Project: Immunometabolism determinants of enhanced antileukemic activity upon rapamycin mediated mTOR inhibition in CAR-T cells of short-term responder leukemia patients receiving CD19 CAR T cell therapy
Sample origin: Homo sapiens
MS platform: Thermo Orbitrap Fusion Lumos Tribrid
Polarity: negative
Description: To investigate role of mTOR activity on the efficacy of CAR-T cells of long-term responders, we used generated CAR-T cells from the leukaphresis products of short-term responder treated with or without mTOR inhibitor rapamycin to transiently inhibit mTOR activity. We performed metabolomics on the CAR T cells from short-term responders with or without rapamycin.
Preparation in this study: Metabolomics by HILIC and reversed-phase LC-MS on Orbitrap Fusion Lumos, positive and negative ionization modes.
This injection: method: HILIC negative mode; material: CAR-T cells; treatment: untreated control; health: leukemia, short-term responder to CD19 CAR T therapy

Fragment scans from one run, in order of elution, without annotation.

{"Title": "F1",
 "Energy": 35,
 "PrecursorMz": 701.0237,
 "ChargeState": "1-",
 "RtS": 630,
 "mz_values": [127.001, 141.017, 209.004, 223.020, 291.007, 305.023, 373.010, 387.025, 455.013],
 "intensity_values": [51, 100, 10, 13, 21, 19, 16, 11, 3]}

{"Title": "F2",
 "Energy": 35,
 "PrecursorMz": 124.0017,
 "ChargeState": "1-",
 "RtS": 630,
 "mz_values": [41.998, 59.014],
 "intensity_values": [100, 3]}

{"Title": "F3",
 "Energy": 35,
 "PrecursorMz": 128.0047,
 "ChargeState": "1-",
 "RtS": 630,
 "mz_values": [44.998, 45.993, 46.001, 59.014, 60.017],
 "intensity_values": [66, 100, 34, 27, 33]}

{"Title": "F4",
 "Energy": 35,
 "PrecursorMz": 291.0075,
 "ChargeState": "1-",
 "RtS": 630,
 "mz_values": [59.014, 60.017, 62.034, 118.024, 127.001, 128.004, 141.017, 142.020],
 "intensity_values": [100, 35, 2, 2, 52, 40, 22, 26]}

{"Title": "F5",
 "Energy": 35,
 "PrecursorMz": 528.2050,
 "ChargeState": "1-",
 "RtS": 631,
 "mz_values": [64.061, 116.972, 118.969, 141.017, 157.882, 200.972, 251.096, 282.975, 327.283, 347.678, 434.461],
 "intensity_values": [10, 62, 100, 38, 10, 16, 13, 21, 12, 11, 11]}

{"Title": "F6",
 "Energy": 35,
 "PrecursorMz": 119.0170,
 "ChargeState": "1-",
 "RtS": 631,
 "mz_values": [59.014],
 "intensity_values": [100]}

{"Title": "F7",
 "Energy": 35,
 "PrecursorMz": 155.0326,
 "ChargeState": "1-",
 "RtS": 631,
 "mz_values": [59.014, 73.029],
 "intensity_values": [100, 14]}

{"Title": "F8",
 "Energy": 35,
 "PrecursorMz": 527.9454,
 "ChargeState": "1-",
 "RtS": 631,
 "mz_values": [60.017, 68.006, 116.972, 118.969, 141.017, 340.412, 340.730, 461.977, 498.291],
 "intensity_values": [14, 16, 100, 52, 24, 15, 17, 16, 16]}

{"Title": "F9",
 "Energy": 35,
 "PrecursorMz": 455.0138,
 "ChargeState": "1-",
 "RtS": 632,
 "mz_values": [59.014, 60.017, 127.001, 128.004, 129.005, 141.017, 142.020, 209.004, 210.007, 223.020, 224.023, 292.011],
 "intensity_values": [48, 11, 100, 29, 4, 85, 43, 8, 7, 5, 5, 5]}

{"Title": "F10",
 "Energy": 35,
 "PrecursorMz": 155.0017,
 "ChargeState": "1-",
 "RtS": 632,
 "mz_values": [59.014, 73.029],
 "intensity_values": [100, 11]}

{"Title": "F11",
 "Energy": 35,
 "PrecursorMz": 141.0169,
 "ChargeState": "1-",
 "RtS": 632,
 "mz_values": [59.014],
 "intensity_values": [100]}

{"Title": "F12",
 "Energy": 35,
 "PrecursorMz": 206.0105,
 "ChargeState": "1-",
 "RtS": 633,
 "mz_values": [59.014, 79.957, 124.007, 124.122],
 "intensity_values": [2, 54, 100, 14]}

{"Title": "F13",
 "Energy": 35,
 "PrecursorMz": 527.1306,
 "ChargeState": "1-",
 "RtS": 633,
 "mz_values": [77.947, 115.041, 116.972, 141.016, 155.133, 177.876, 198.975, 256.841, 280.978, 371.874, 385.929, 455.487],
 "intensity_values": [4, 4, 100, 16, 5, 4, 12, 5, 21, 5, 4, 5]}

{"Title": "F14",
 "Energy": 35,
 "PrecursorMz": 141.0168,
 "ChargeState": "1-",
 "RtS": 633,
 "mz_values": [59.014, 60.017],
 "intensity_values": [100, 97]}

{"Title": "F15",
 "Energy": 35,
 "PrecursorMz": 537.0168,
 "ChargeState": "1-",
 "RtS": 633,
 "mz_values": [127.001, 141.016, 142.020, 209.004, 223.019, 291.007, 305.023, 373.009],
 "intensity_values": [80, 100, 2, 13, 10, 18, 9, 2]}

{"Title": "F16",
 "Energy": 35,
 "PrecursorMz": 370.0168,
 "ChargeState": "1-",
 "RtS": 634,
 "mz_values": [59.014, 79.957, 124.007, 124.122, 206.010],
 "intensity_values": [4, 2, 100, 4, 11]}

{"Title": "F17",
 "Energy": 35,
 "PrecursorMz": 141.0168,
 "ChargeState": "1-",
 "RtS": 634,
 "mz_values": [59.014, 60.017, 61.018],
 "intensity_values": [93, 10, 100]}

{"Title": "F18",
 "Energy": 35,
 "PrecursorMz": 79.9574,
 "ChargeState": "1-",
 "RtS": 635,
 "mz_values": [48.504, 50.727, 54.911, 59.488, 60.440, 60.938, 67.253, 79.957],
 "intensity_values": [3, 3, 3, 3, 3, 3, 3, 100]}

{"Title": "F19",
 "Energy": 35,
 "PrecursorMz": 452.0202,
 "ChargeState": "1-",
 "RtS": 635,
 "mz_values": [59.014, 124.007, 124.122, 141.017, 206.010],
 "intensity_values": [4, 100, 2, 7, 39]}

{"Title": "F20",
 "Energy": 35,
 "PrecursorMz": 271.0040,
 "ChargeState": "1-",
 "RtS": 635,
 "mz_values": [79.957, 124.007],
 "intensity_values": [11, 100]}

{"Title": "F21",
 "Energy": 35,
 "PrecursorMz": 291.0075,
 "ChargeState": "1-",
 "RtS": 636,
 "mz_values": [59.014, 124.007, 127.001, 141.017],
 "intensity_values": [100, 2, 74, 33]}

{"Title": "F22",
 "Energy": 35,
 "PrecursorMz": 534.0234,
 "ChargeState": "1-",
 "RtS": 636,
 "mz_values": [124.007, 124.122, 141.017, 206.010, 206.125, 288.013, 370.016],
 "intensity_values": [100, 3, 15, 54, 4, 6, 2]}

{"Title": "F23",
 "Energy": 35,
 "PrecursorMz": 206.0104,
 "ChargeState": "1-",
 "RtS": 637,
 "mz_values": [59.014, 79.957, 124.007, 124.121],
 "intensity_values": [5, 52, 100, 17]}

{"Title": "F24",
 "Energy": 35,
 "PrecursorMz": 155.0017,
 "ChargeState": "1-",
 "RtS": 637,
 "mz_values": [59.014, 73.029],
 "intensity_values": [100, 3]}

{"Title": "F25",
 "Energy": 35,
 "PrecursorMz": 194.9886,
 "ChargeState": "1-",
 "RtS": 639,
 "mz_values": [44.998, 59.014, 68.995, 101.002, 112.985],
 "intensity_values": [3, 47, 100, 18, 32]}

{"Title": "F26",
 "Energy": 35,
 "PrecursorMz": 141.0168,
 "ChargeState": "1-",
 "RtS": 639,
 "mz_values": [59.014],
 "intensity_values": [100]}

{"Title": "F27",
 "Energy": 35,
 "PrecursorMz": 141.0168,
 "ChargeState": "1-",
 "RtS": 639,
 "mz_values": [59.014, 60.017],
 "intensity_values": [100, 100]}

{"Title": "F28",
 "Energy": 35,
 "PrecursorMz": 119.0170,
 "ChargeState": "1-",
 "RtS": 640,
 "mz_values": [59.014],
 "intensity_values": [100]}

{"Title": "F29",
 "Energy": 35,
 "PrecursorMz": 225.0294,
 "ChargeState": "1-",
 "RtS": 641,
 "mz_values": [59.014, 61.018, 77.054, 143.026],
 "intensity_values": [7, 2, 17, 100]}

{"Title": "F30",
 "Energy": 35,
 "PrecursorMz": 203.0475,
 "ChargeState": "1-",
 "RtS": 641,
 "mz_values": [77.054, 102.027, 121.044],
 "intensity_values": [100, 6, 74]}

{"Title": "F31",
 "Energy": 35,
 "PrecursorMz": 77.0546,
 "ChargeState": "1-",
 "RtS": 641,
 "mz_values": [59.014, 77.054],
 "intensity_values": [70, 100]}

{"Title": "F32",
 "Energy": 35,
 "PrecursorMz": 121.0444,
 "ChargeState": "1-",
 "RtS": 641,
 "mz_values": [77.054, 78.058, 103.031],
 "intensity_values": [34, 100, 5]}

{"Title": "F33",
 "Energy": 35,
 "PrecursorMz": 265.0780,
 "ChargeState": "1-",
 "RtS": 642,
 "mz_values": [77.054, 102.027, 121.044],
 "intensity_values": [44, 5, 100]}

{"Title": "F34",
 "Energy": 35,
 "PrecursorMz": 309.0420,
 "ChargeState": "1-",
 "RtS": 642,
 "mz_values": [77.054, 123.003, 141.013, 143.026, 240.048, 307.029, 309.042],
 "intensity_values": [6, 3, 3, 100, 5, 2, 12]}

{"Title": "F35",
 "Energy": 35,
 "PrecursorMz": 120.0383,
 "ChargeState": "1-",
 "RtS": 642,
 "mz_values": [59.014, 60.017, 76.048, 120.038],
 "intensity_values": [96, 100, 46, 5]}

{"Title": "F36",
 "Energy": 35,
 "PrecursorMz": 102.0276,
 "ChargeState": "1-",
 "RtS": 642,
 "mz_values": [41.998, 56.025, 59.014, 102.027],
 "intensity_values": [100, 2, 6, 3]}

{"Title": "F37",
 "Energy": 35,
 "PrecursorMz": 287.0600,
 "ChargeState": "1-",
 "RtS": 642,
 "mz_values": [59.014, 77.054, 102.027, 121.044, 143.026],
 "intensity_values": [3, 39, 4, 100, 4]}

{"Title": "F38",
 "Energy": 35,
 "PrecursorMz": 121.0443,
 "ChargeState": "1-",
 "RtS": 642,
 "mz_values": [57.031, 77.054, 78.058, 79.059, 104.031],
 "intensity_values": [2, 100, 7, 99, 7]}

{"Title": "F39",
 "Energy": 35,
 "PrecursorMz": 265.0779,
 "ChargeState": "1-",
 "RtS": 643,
 "mz_values": [77.054, 78.058, 102.027, 103.031, 121.044, 122.047],
 "intensity_values": [55, 31, 4, 3, 100, 94]}

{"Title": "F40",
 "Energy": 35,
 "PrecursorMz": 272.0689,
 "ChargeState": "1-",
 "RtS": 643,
 "mz_values": [77.054, 102.027, 121.044, 128.035],
 "intensity_values": [42, 3, 100, 11]}

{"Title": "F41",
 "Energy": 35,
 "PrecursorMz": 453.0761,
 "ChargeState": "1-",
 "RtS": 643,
 "mz_values": [77.054, 102.027, 121.044, 143.026, 309.042],
 "intensity_values": [21, 3, 100, 5, 5]}

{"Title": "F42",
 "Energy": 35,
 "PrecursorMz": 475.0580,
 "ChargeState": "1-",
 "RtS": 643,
 "mz_values": [143.026, 240.048, 283.062, 307.029, 309.041, 310.045, 475.057],
 "intensity_values": [49, 9, 4, 15, 100, 5, 10]}

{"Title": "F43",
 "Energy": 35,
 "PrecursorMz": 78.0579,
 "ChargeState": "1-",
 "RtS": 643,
 "mz_values": [50.728, 51.233, 54.075, 57.480, 58.867, 60.017, 63.329, 66.033, 66.244, 78.058],
 "intensity_values": [20, 11, 11, 12, 12, 38, 11, 13, 11, 100]}

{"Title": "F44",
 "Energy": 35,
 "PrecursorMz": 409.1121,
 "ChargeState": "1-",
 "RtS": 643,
 "mz_values": [77.054, 121.044, 122.047, 265.077, 287.060],
 "intensity_values": [13, 100, 2, 11, 11]}

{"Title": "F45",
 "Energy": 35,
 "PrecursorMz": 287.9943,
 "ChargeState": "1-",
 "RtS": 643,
 "mz_values": [59.014, 77.054, 78.058, 121.044, 122.047, 143.952, 203.973],
 "intensity_values": [100, 10, 4, 22, 19, 4, 3]}

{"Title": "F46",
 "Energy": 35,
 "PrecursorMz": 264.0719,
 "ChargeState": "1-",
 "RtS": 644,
 "mz_values": [76.048, 77.054, 102.027, 120.038, 121.044],
 "intensity_values": [12, 45, 5, 28, 100]}

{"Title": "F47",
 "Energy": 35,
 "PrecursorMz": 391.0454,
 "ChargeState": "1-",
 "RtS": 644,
 "mz_values": [59.013, 77.054, 123.003, 141.013, 143.026, 144.029, 225.029, 240.048, 307.029, 309.021, 309.042, 310.046],
 "intensity_values": [3, 4, 2, 3, 100, 4, 2, 19, 12, 4, 92, 3]}

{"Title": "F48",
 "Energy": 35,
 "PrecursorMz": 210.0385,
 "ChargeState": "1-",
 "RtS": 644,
 "mz_values": [59.014, 105.936, 128.035],
 "intensity_values": [3, 8, 100]}

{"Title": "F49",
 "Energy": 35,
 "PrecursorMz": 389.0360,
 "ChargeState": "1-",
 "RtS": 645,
 "mz_values": [59.014, 143.026, 225.029, 307.032],
 "intensity_values": [5, 100, 64, 5]}

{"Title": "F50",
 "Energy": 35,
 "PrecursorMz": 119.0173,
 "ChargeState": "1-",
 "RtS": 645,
 "mz_values": [59.014],
 "intensity_values": [100]}

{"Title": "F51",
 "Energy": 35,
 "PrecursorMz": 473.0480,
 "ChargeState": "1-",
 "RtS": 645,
 "mz_values": [59.014, 61.988, 141.016, 143.026, 225.029, 240.048, 283.062, 307.029, 309.041, 310.045, 391.044],
 "intensity_values": [6, 2, 8, 25, 3, 5, 3, 8, 100, 4, 4]}

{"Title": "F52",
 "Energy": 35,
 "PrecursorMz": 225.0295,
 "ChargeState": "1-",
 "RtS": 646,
 "mz_values": [59.014, 61.018, 77.054, 143.026],
 "intensity_values": [11, 4, 17, 100]}

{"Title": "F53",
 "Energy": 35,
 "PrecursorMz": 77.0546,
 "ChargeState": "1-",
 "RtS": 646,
 "mz_values": [59.014, 77.054],
 "intensity_values": [100, 6]}

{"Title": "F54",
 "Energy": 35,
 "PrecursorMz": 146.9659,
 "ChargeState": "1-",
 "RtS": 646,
 "mz_values": [61.988],
 "intensity_values": [100]}

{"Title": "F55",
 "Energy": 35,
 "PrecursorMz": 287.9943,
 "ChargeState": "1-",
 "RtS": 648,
 "mz_values": [59.014, 124.007, 143.952, 203.973],
 "intensity_values": [100, 3, 3, 4]}

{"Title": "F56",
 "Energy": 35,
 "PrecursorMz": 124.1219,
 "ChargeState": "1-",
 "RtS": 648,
 "mz_values": [41.998, 66.035, 79.957, 94.030, 124.122],
 "intensity_values": [100, 3, 92, 4, 27]}

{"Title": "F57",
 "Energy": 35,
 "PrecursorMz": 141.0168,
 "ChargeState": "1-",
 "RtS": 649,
 "mz_values": [59.014],
 "intensity_values": [100]}

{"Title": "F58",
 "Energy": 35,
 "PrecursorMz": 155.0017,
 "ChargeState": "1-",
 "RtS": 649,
 "mz_values": [59.014],
 "intensity_values": [100]}

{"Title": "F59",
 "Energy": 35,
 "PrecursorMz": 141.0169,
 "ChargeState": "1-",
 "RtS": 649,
 "mz_values": [41.998, 59.014, 60.017],
 "intensity_values": [3, 100, 99]}

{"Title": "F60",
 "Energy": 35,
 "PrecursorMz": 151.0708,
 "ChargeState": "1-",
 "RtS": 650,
 "mz_values": [86.051, 88.067, 106.077, 151.071],
 "intensity_values": [38, 100, 65, 10]}

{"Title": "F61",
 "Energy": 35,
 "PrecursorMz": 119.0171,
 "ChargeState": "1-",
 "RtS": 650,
 "mz_values": [59.014],
 "intensity_values": [100]}

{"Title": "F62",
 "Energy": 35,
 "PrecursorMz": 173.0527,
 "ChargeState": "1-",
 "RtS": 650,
 "mz_values": [43.960, 59.014, 68.996, 76.039, 76.970, 84.925, 87.111, 88.067, 94.980, 96.957, 104.062, 106.077, 106.858, 144.054, 146.070, 154.947, 173.052],
 "intensity_values": [2, 3, 3, 2, 20, 2, 2, 3, 4, 2, 46, 46, 2, 5, 67, 47, 100]}

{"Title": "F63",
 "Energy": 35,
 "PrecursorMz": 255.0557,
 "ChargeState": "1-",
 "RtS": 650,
 "mz_values": [104.062, 106.077, 146.070, 173.052],
 "intensity_values": [5, 11, 20, 100]}

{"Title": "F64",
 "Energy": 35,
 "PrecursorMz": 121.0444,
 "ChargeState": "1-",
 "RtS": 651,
 "mz_values": [77.054, 78.058, 103.031],
 "intensity_values": [35, 100, 5]}

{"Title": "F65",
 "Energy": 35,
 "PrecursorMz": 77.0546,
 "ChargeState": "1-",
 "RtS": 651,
 "mz_values": [50.727, 50.728, 59.014, 77.054],
 "intensity_values": [2, 2, 89, 100]}

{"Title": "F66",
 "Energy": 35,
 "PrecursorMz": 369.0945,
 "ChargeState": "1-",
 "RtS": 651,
 "mz_values": [106.077, 146.070, 173.052, 369.094],
 "intensity_values": [4, 11, 100, 10]}

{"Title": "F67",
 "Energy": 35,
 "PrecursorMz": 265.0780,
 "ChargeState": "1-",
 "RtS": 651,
 "mz_values": [68.996, 77.054, 102.027, 112.985, 121.044],
 "intensity_values": [4, 45, 5, 4, 100]}

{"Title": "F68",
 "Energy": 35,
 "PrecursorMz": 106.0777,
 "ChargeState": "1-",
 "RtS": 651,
 "mz_values": [44.998, 45.993, 46.001, 49.934, 59.014, 60.017, 82.101, 82.896, 86.051, 104.073, 106.077],
 "intensity_values": [32, 14, 13, 1, 3, 5, 1, 1, 2, 1, 100]}

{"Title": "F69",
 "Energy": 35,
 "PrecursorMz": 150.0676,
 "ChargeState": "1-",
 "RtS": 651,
 "mz_values": [85.048, 86.051, 87.063, 88.067, 105.074, 106.077, 150.067],
 "intensity_values": [38, 9, 100, 25, 65, 16, 12]}

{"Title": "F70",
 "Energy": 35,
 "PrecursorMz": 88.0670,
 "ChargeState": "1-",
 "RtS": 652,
 "mz_values": [41.998, 44.998, 86.051, 88.067],
 "intensity_values": [17, 4, 100, 50]}

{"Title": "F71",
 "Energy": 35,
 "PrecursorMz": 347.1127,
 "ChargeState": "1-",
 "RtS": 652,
 "mz_values": [88.067, 106.077, 146.070, 151.070, 173.052, 347.112],
 "intensity_values": [10, 12, 10, 45, 100, 3]}

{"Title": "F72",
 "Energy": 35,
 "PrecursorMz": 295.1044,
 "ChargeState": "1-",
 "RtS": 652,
 "mz_values": [77.054, 102.027, 121.044, 151.071, 173.052],
 "intensity_values": [34, 4, 100, 3, 15]}

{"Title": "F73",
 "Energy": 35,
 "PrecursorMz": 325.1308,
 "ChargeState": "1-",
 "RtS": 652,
 "mz_values": [88.067, 106.077, 146.070, 151.070, 173.052],
 "intensity_values": [8, 11, 9, 21, 100]}

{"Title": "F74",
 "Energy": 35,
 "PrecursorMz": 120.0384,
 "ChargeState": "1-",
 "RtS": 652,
 "mz_values": [59.014, 60.017, 76.048, 120.038],
 "intensity_values": [99, 100, 26, 2]}
